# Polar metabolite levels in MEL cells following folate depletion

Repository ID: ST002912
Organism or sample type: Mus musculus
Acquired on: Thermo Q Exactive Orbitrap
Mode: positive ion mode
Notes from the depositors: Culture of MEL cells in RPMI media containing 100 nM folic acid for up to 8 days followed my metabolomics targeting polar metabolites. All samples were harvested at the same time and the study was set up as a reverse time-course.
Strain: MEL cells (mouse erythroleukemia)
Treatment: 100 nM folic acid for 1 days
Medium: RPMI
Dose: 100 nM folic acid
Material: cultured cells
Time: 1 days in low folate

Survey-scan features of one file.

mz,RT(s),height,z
896.285,1136,2.2e5,-
358.880,1136,1.5e5,-
418.871,1136,1.3e5,-
316.188,1136,1.3e5,-
743.759,1136,1.1e5,-
401.897,1136,8.9e4,-
438.833,1136,6.7e4,-
489.338,1136,6.3e4,-
663.847,1138,7.1e5,-
113.107,1138,6.4e5,-
128.992,1138,5.6e5,-
128.905,1138,3.8e5,-
700.765,1138,3.0e5,-
899.727,1138,2.6e5,-
594.832,1138,1.7e5,-
529.356,1138,1.7e5,-
275.032,1138,1.5e5,-
70.754,1138,1.4e5,-
319.894,1138,1.2e5,-
464.844,1138,1.1e5,-
378.905,1138,9.4e4,-
334.865,1138,9.3e4,-
398.872,1138,8.7e4,-
414.270,1138,8.0e4,-
292.876,1138,1.4e5,-
170.950,1139,5.2e5,-
793.765,1139,4.3e5,-
106.971,1139,4.1e5,-
792.293,1139,3.8e5,2
168.953,1139,3.6e5,-
91.743,1139,3.1e5,-
834.285,1139,2.7e5,-
624.329,1139,2.5e5,-
930.728,1139,2.1e5,-
235.013,1139,1.9e5,-
359.896,1139,1.6e5,-
498.830,1139,1.5e5,-
332.868,1139,1.3e5,-
291.639,1139,1.1e5,-
518.366,1139,8.7e4,-
442.874,1139,8.0e4,-
441.297,1139,7.4e4,-
910.722,1140,6.5e5,-
728.322,1140,5.7e5,-
699.794,1140,5.2e5,1
876.276,1140,4.0e5,-
837.727,1140,4.0e5,-
212.032,1140,3.5e5,-
918.266,1140,3.3e5,-
635.320,1140,3.2e5,-
571.348,1140,3.1e5,-
572.820,1140,3.1e5,-
371.882,1140,2.9e5,-
633.348,1140,2.8e5,-
708.311,1140,2.8e5,2
862.809,1140,2.2e5,-
976.665,1140,2.1e5,-
540.348,1140,1.9e5,-
234.821,1140,1.8e5,-
827.742,1140,1.7e5,-
73.196,1140,1.7e5,-
75.199,1140,1.5e5,-
398.840,1140,1.3e5,-
329.890,1140,1.2e5,-
546.793,1140,1.2e5,-
480.821,1140,1.1e5,-
425.365,1140,1.0e5,-
485.879,1140,9.7e4,-
400.902,1140,8.7e4,-
932.703,1142,7.8e5,-
398.884,1142,7.6e5,-
740.784,1142,6.9e5,-
990.758,1142,6.8e5,-
593.832,1142,6.5e5,-
644.339,1142,6.4e5,-
739.312,1142,6.1e5,2
655.330,1142,6.1e5,-
939.749,1142,5.9e5,-
128.914,1142,5.7e5,-
686.330,1142,5.6e5,-
621.856,1142,5.4e5,-
705.837,1142,5.4e5,-
678.768,1142,5.0e5,-
770.312,1142,4.9e5,2
615.814,1142,4.8e5,-
613.338,1142,4.6e5,-
926.784,1142,4.6e5,-
675.339,1142,4.5e5,-
823.294,1142,4.4e5,-
475.873,1142,4.4e5,-
697.320,1142,4.3e5,-
970.746,1142,4.3e5,-
711.754,1142,4.3e5,-
549.868,1142,4.1e5,-
593.329,1142,3.9e5,-
908.745,1142,3.9e5,-
168.938,1142,3.7e5,-
528.887,1142,3.7e5,-
657.302,1142,3.6e5,-
854.294,1142,3.6e5,2
877.747,1142,3.4e5,-
949.266,1142,3.4e5,-
579.864,1142,3.4e5,-
783.776,1142,3.2e5,-
721.777,1142,3.0e5,-
464.856,1142,2.9e5,-
919.737,1142,2.9e5,-
72.758,1142,2.4e5,-
979.763,1142,2.3e5,-
647.782,1142,2.3e5,-
795.736,1142,2.2e5,-
817.717,1142,2.1e5,-
75.200,1142,1.8e5,-
77.643,1142,1.7e5,-
659.274,1142,1.7e5,-
806.729,1142,1.6e5,-
70.753,1142,1.5e5,-
79.647,1142,1.5e5,-
678.814,1142,1.4e5,-
467.341,1142,1.4e5,2
82.089,1142,1.4e5,-
487.366,1142,1.3e5,-
279.158,1142,1.1e5,-
456.365,1142,1.1e5,-
91.419,1142,1.0e5,-
433.331,1142,9.6e4,-
88.978,1142,9.1e4,-
444.873,1142,3.3e5,-
498.858,1142,9.6e4,-
448.850,1143,6.7e5,-
274.897,1143,5.6e5,-
517.864,1143,5.6e5,-
274.894,1143,5.5e5,-
129.002,1143,4.0e5,-
689.772,1143,3.7e5,-
234.901,1143,2.9e5,-
532.832,1143,2.7e5,-
519.821,1143,1.5e5,-
526.830,1143,1.4e5,-
520.839,1143,1.4e5,-
414.374,1143,8.1e4,-
378.905,1143,8.1e4,-
340.899,1144,1.1e5,-
531.814,1144,6.5e4,-
625.786,1145,7.0e5,-
128.993,1145,4.7e5,-
274.925,1145,3.9e5,-
360.877,1145,3.6e5,-
149.023,1145,3.0e5,-
446.813,1145,1.3e5,-
442.900,1146,7.6e5,-
455.864,1146,6.0e5,-
404.886,1146,4.4e5,-
413.265,1146,3.9e5,1
102.974,1146,3.6e5,-
753.745,1146,3.1e5,-
488.868,1146,3.0e5,-
509.348,1146,2.7e5,-
360.890,1146,2.1e5,-
504.849,1146,1.5e5,-
360.922,1146,1.2e5,-
815.746,1148,6.9e5,-
487.842,1148,6.7e5,-
477.846,1148,6.2e5,-
870.702,1148,5.4e5,-
773.754,1148,3.4e5,-
532.832,1148,3.1e5,-
382.904,1148,2.2e5,-
374.857,1148,2.2e5,-
444.850,1148,2.1e5,-
660.777,1148,2.0e5,-
70.754,1148,1.6e5,-
414.849,1148,1.4e5,-
467.357,1148,1.3e5,2
549.367,1148,1.3e5,-
500.329,1148,1.2e5,-
476.375,1148,1.2e5,-
440.829,1148,9.9e4,-
529.843,1148,8.7e4,-
290.883,1148,7.8e4,-
354.895,1148,7.3e5,-
340.860,1148,3.5e5,-
441.297,1148,9.5e4,-
488.839,1149,6.6e5,-
487.867,1149,6.0e5,-
298.922,1149,3.1e5,-
510.851,1149,2.4e5,-
436.356,1149,2.4e5,-
359.921,1149,2.3e5,-
529.357,1149,2.2e5,-
498.356,1149,2.1e5,-
542.821,1149,1.9e5,-
537.873,1149,1.5e5,-
254.932,1149,1.4e5,-
340.848,1149,9.9e4,-
320.904,1152,6.2e5,-
413.859,1152,6.2e5,-
466.886,1152,3.3e5,-
542.321,1152,2.8e5,-
463.872,1152,1.8e5,-
251.944,1152,1.4e5,-
519.822,1152,1.2e5,-
487.366,1152,1.2e5,-
279.158,1152,9.4e4,-
855.765,1153,7.9e5,-
954.685,1153,7.1e5,-
234.929,1153,6.8e5,-
169.949,1153,6.6e5,-
625.787,1153,6.5e5,-
413.873,1153,5.6e5,1
835.757,1153,5.5e5,-
128.961,1153,5.2e5,-
234.927,1153,5.1e5,-
823.294,1153,4.9e5,-
637.796,1153,4.7e5,1
870.702,1153,4.4e5,-
700.766,1153,4.3e5,-
699.795,1153,4.2e5,-
666.321,1153,3.8e5,-
908.746,1153,3.7e5,-
317.915,1153,3.4e5,-
770.312,1153,3.4e5,-
129.002,1153,3.4e5,-
750.302,1153,3.3e5,-
447.347,1153,3.2e5,-
531.329,1153,3.1e5,-
316.920,1153,3.0e5,-
659.777,1153,3.0e5,-
593.806,1153,3.0e5,-
660.778,1153,2.9e5,-
250.949,1153,2.8e5,-
708.813,1153,2.7e5,-
635.321,1153,2.7e5,-
747.829,1153,2.7e5,-
656.832,1153,2.6e5,-
761.794,1153,2.3e5,-
423.880,1153,2.2e5,-
843.303,1153,2.2e5,-
307.895,1153,2.1e5,-
783.776,1153,2.1e5,-
422.884,1153,2.1e5,-
102.974,1153,1.9e5,-
856.266,1153,1.9e5,-
462.878,1153,1.7e5,-
357.908,1153,1.7e5,-
806.727,1153,1.6e5,-
401.898,1153,1.5e5,-
84.964,1153,1.5e5,-
467.357,1153,1.4e5,-
292.920,1153,1.4e5,-
571.348,1153,1.3e5,-
531.815,1153,1.2e5,-
524.836,1153,1.1e5,-
80.085,1153,1.1e5,-
356.913,1153,2.0e5,-
572.820,1155,5.6e5,-
593.831,1155,5.4e5,1
571.849,1155,4.9e5,-
728.322,1155,4.2e5,-
846.745,1155,3.7e5,-
644.840,1155,3.6e5,-
812.304,1155,3.6e5,-
887.266,1155,2.8e5,-
506.873,1155,2.6e5,-
801.812,1155,2.3e5,-
678.813,1155,1.7e5,-
759.321,1155,1.6e5,-
358.881,1155,1.5e5,-
467.342,1155,1.4e5,2
647.783,1155,1.4e5,-
480.821,1155,1.4e5,-
400.903,1155,8.8e4,-
675.339,1156,3.5e5,-
602.348,1156,2.8e5,-
822.741,1156,1.9e5,-
318.880,1156,1.6e5,-
253.931,1156,1.4e5,-
398.872,1156,1.2e5,-
319.894,1156,1.1e5,-
478.347,1156,9.5e4,-
498.858,1156,8.7e4,-
518.366,1156,8.3e4,-
332.868,1156,5.7e4,-
128.993,1157,5.4e5,-
781.302,1157,3.0e5,-
149.023,1157,2.5e5,-
633.348,1157,2.5e5,-
70.754,1157,1.6e5,-
318.919,1157,1.4e5,-
275.031,1157,1.2e5,-
334.865,1157,1.0e5,-
254.932,1157,9.5e4,-
234.077,1159,6.0e5,-
234.902,1159,2.1e5,-
550.869,1159,1.8e5,-
235.014,1159,1.6e5,-
128.966,1159,1.6e5,-
360.923,1159,8.6e4,-
485.829,1159,6.8e4,-
162.953,1160,2.2e5,-
140.068,1160,1.5e5,-
772.283,1160,1.4e5,-
611.867,1160,9.7e4,-
340.854,1160,9.6e4,-
433.882,1160,8.1e4,-
398.841,1160,7.1e4,-
441.297,1160,6.8e4,-
261.130,1160,6.6e4,-
316.905,1160,5.6e4,-
128.915,1162,4.0e5,-
625.800,1162,2.8e5,-
308.885,1162,2.3e5,-
655.330,1162,1.6e5,-
102.055,1162,1.5e5,-
292.908,1162,1.4e5,-
234.823,1162,1.2e5,-
394.365,1162,9.9e4,-
116.107,1162,9.9e4,-
398.872,1162,9.5e4,-
456.366,1162,9.2e4,-
352.900,1162,8.3e4,-
498.858,1162,7.2e4,-
274.760,1162,5.7e4,-
286.928,1162,1.8e5,-
296.051,1162,6.0e4,-
542.321,1163,7.7e4,-
274.789,1163,7.2e4,-
414.375,1163,6.3e4,-
234.929,1165,3.5e5,-
128.961,1165,3.5e5,-
360.891,1165,6.7e4,-
277.198,1165,6.0e4,-
432.850,1165,6.0e4,-
536.165,1165,5.8e4,-
484.895,1166,4.7e5,1
128.967,1166,1.5e5,-
378.905,1166,1.4e5,-
582.272,1166,9.1e4,-
256.058,1166,8.5e4,-
319.894,1166,7.9e4,-
464.844,1166,6.2e4,-
300.645,1166,6.1e4,-
128.960,1167,3.5e5,-
180.964,1167,2.7e5,-
777.796,1167,9.0e4,-
111.055,1167,6.3e4,-
819.787,1167,6.0e4,-
250.177,1167,5.3e4,-
312.907,1169,2.3e5,-
651.823,1169,9.2e4,-
600.815,1169,8.9e4,-
547.833,1169,7.4e4,-
90.055,1169,6.4e4,-
172.116,1169,6.1e4,-
140.971,1170,5.5e5,-
111.092,1170,4.1e5,-
202.921,1170,4.0e5,-
162.929,1170,3.0e5,-
206.943,1170,2.6e5,-
186.944,1170,2.1e5,-
226.936,1170,1.6e5,-
168.939,1170,1.5e5,-
136.950,1170,1.3e5,-
87.092,1170,1.0e5,-
90.091,1170,8.3e4,-
175.119,1170,6.9e4,-
100.112,1170,6.6e4,-
272.914,1170,6.2e4,-
96.957,1170,5.8e4,-
128.940,1170,5.2e4,-
440.838,1172,4.1e5,-
502.838,1172,3.2e5,-
670.803,1172,2.4e5,-
674.746,1172,1.6e5,-
652.764,1172,1.5e5,-
714.766,1172,1.3e5,-
692.783,1172,1.3e5,-
608.776,1172,1.3e5,-
330.876,1172,1.1e5,-
120.972,1172,8.7e4,-
820.729,1172,8.5e4,-
228.006,1172,5.9e4,-
436.840,1172,5.4e4,-
524.820,1172,2.0e5,-
462.820,1173,6.1e5,-
418.856,1173,4.9e5,1
542.857,1173,3.9e5,1
502.812,1173,3.2e5,1
568.784,1173,3.2e5,-
480.856,1173,3.0e5,1
586.820,1173,1.9e5,-
292.882,1173,1.9e5,-
608.802,1173,1.8e5,-
564.838,1173,1.8e5,-
546.803,1173,1.8e5,-
630.784,1173,1.6e5,-
648.820,1173,1.5e5,-
374.892,1173,1.3e5,-
144.920,1173,1.0e5,-
732.801,1173,1.0e5,-
